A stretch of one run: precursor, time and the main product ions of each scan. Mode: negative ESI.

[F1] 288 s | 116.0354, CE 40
```
65.0145 : 21.3
82.0993 : 26.3
99.9262 : 100.0
```

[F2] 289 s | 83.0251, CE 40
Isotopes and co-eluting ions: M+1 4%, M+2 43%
```
68.0019 : 5.3
83.0251 : 100.0
```

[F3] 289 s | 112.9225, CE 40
```
68.9957 : 100.0
85.0296 : 3.5
112.9222 : 10.4
```

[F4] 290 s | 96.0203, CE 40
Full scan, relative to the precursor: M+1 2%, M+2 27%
```
68.0141 : 5.6
96.0204 : 100.0
```

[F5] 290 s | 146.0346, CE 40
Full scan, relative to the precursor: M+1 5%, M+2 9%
```
61.9884 : 100.0
66.0099 : 43.7
92.0131 : 5.6
118.0163 : 11.4
119.0241 : 12.3
119.0348 : 3.5
146.0362 : 37.0
```

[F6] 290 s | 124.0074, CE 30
```
79.9576 : 37.0
79.9639 : 9.1
94.0300 : 36.3
124.0071 : 100.0
```

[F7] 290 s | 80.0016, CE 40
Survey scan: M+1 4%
```
57.0517 : 2.4
72.2783 : 2.1
80.0016 : 100.0
```

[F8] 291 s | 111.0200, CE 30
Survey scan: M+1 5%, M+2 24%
```
52.4675 : 9.3
60.3615 : 8.8
111.0200 : 100.0
```

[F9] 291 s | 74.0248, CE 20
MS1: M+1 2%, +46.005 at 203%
```
74.0248 : 100.0
```

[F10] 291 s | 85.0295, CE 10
```
57.9933 : 27.6
85.0295 : 100.0
```

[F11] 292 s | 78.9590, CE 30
```
56.9846 : 6.1
57.2875 : 5.5
78.9591 : 100.0
```

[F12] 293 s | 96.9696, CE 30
```
78.9592 : 100.0
96.9699 : 75.3
```

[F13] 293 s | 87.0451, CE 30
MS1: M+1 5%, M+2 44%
```
71.0425 : 19.7
87.0451 : 100.0
```

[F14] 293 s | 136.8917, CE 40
```
57.9878 : 2.5
65.9989 : 5.3
87.0233 : 2.5
93.0344 : 4.7
93.0460 : 9.3
99.9259 : 3.5
136.8919 : 100.0
```

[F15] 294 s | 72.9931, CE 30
```
72.9932 : 35.0
73.0295 : 100.0
```

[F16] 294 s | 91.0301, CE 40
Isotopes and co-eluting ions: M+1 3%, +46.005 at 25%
```
50.0038 : 24.8
52.7081 : 5.5
75.2992 : 5.9
78.4509 : 6.5
91.0302 : 100.0
```

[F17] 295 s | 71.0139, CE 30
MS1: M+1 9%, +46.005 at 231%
```
71.0138 : 100.0
```

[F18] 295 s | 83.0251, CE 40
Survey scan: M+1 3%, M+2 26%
```
51.4725 : 3.8
53.3301 : 4.0
68.0016 : 5.9
81.1338 : 4.3
83.0251 : 100.0
```

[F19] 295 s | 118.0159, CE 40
```
66.0097 : 5.1
72.0091 : 4.2
74.0247 : 100.0
90.0098 : 17.5
100.9260 : 17.4
118.0156 : 55.1
```

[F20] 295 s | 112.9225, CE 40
```
68.9958 : 100.0
85.0299 : 3.5
112.9228 : 13.5
```

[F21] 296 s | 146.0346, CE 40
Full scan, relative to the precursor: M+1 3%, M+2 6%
```
61.9884 : 100.0
63.9929 : 2.4
66.0098 : 28.4
92.0132 : 3.7
118.0162 : 9.3
118.0291 : 2.0
119.0240 : 10.7
129.1372 : 2.3
146.0351 : 25.5
```

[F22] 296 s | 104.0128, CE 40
```
61.9883 : 5.1
72.0094 : 5.2
74.0249 : 100.0
104.0129 : 74.3
```

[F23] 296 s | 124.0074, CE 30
```
58.9049 : 12.4
79.9575 : 33.1
94.0300 : 40.6
97.9907 : 12.4
124.0071 : 100.0
```

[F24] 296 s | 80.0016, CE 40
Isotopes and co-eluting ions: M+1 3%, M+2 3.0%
```
50.8870 : 2.5
51.7333 : 2.1
58.4786 : 2.7
58.9033 : 2.1
80.0016 : 100.0
```

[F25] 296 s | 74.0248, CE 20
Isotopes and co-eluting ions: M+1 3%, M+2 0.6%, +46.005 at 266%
```
74.0248 : 100.0
```

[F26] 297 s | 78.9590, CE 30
```
51.6439 : 6.4
62.2007 : 5.4
71.1395 : 5.1
75.7766 : 7.1
78.9592 : 100.0
```

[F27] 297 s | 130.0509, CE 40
```
72.9750 : 45.5
130.0516 : 100.0
```

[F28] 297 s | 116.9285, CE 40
```
65.0149 : 3.5
66.0101 : 3.7
72.0092 : 3.6
74.0248 : 100.0
90.0099 : 15.8
100.9259 : 23.7
```

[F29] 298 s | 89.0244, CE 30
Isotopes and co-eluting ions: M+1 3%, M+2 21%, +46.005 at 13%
```
59.0138 : 2.3
89.0244 : 100.0
```

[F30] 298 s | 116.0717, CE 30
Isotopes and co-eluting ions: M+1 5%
```
99.9260 : 6.2
116.0718 : 100.0
```

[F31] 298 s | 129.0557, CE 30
```
128.9022 : 42.6
129.0394 : 100.0
129.0556 : 75.5
129.0925 : 43.2
```

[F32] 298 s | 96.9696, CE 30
```
78.9591 : 100.0
96.9697 : 68.2
```

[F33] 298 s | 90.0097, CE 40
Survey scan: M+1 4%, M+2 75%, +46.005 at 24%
```
55.3210 : 7.8
60.1639 : 7.2
70.8927 : 8.6
90.0098 : 100.0
```

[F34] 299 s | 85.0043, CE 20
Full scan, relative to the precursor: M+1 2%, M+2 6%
```
63.4635 : 92.0
73.4674 : 98.5
78.2440 : 100.0
```

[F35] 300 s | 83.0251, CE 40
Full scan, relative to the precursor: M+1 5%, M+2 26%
```
66.0703 : 4.1
68.0018 : 6.7
83.0252 : 100.0
```

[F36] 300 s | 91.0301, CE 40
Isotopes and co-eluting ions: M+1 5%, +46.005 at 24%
```
50.0036 : 36.0
51.9047 : 5.8
91.0302 : 100.0
```

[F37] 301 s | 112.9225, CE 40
```
68.9958 : 100.0
112.9226 : 16.6
```

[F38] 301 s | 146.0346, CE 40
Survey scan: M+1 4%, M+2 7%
```
61.9884 : 100.0
66.0098 : 34.2
92.0132 : 4.9
118.0167 : 6.7
119.0239 : 7.2
146.0365 : 26.1
```

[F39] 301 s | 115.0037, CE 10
```
71.0140 : 99.7
115.0043 : 100.0
```

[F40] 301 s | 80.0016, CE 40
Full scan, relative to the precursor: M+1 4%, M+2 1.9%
```
66.0159 : 2.5
70.3155 : 2.1
80.0017 : 100.0
```

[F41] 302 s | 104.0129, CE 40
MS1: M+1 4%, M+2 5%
```
74.0247 : 66.3
104.0129 : 100.0
```

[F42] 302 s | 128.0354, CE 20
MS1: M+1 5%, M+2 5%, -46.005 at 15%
```
67.7163 : 1.8
100.0882 : 1.8
119.7124 : 1.8
125.2354 : 1.9
128.0354 : 100.0
```

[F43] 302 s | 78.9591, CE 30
```
69.1027 : 5.6
78.9591 : 100.0
```

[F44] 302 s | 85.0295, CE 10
```
57.9934 : 42.7
85.0294 : 100.0
```

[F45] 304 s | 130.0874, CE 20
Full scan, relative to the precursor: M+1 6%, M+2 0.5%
```
113.2044 : 1.0
130.0875 : 100.0
```

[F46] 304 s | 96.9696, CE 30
```
78.9591 : 100.0
82.0399 : 5.9
86.0097 : 5.9
96.9699 : 58.8
```

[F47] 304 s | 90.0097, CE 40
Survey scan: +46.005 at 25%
```
58.2385 : 6.9
86.3362 : 6.8
90.0098 : 100.0
```

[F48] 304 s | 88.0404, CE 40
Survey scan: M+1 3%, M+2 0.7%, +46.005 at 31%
```
59.0139 : 1.1
88.0404 : 100.0
```

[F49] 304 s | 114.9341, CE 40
```
71.0141 : 7.8
71.0504 : 7.0
97.9315 : 16.7
104.9785 : 5.9
114.9346 : 100.0
```

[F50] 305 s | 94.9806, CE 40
```
68.0142 : 12.3
76.9701 : 100.0
94.9808 : 75.7
```

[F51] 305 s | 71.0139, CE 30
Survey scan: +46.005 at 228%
```
71.0140 : 100.0
```

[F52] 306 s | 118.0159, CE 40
```
64.0070 : 3.0
66.0099 : 5.1
69.9257 : 2.4
72.0093 : 4.7
74.0248 : 100.0
90.0100 : 18.8
91.8980 : 2.4
100.9260 : 10.1
118.0159 : 59.3
```

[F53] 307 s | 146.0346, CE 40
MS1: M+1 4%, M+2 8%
```
61.9884 : 98.7
66.0099 : 100.0
92.0127 : 13.0
93.0208 : 6.4
118.0163 : 13.0
119.0239 : 26.8
146.0364 : 56.7
```

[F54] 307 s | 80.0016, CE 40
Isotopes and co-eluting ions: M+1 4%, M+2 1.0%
```
70.7215 : 2.0
80.0016 : 100.0
```

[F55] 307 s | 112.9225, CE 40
```
68.9958 : 100.0
85.0293 : 2.6
112.9227 : 10.0
```

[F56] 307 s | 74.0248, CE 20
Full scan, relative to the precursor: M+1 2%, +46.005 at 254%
```
66.0225 : 1.0
74.0248 : 100.0
```

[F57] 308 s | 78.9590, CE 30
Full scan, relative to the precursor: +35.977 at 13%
```
51.5675 : 1.2
61.7121 : 1.4
78.9591 : 100.0
```

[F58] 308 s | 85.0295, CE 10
```
57.9936 : 25.0
85.0297 : 100.0
```

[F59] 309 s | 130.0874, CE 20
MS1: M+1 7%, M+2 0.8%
```
125.0872 : 1.0
130.0874 : 100.0
```

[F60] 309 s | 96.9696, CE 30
```
78.9591 : 100.0
96.9698 : 70.1
```

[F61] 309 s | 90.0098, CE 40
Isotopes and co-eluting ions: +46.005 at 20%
```
62.8016 : 6.9
66.7081 : 6.9
90.0099 : 100.0
```

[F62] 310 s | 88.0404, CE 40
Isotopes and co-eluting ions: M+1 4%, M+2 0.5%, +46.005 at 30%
```
78.0677 : 0.9
88.0404 : 100.0
```

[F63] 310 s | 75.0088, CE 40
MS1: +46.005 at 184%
```
50.0690 : 9.6
75.0089 : 100.0
```

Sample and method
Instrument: Thermo Orbitrap Exploris 120
Sample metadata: run type: pooled QC; material: Tumor cells; chromatography: HILIC; Atlantis Premier BEH Z-HILIC Column (2.1 × 100 mm, 1.7 μm)
Project: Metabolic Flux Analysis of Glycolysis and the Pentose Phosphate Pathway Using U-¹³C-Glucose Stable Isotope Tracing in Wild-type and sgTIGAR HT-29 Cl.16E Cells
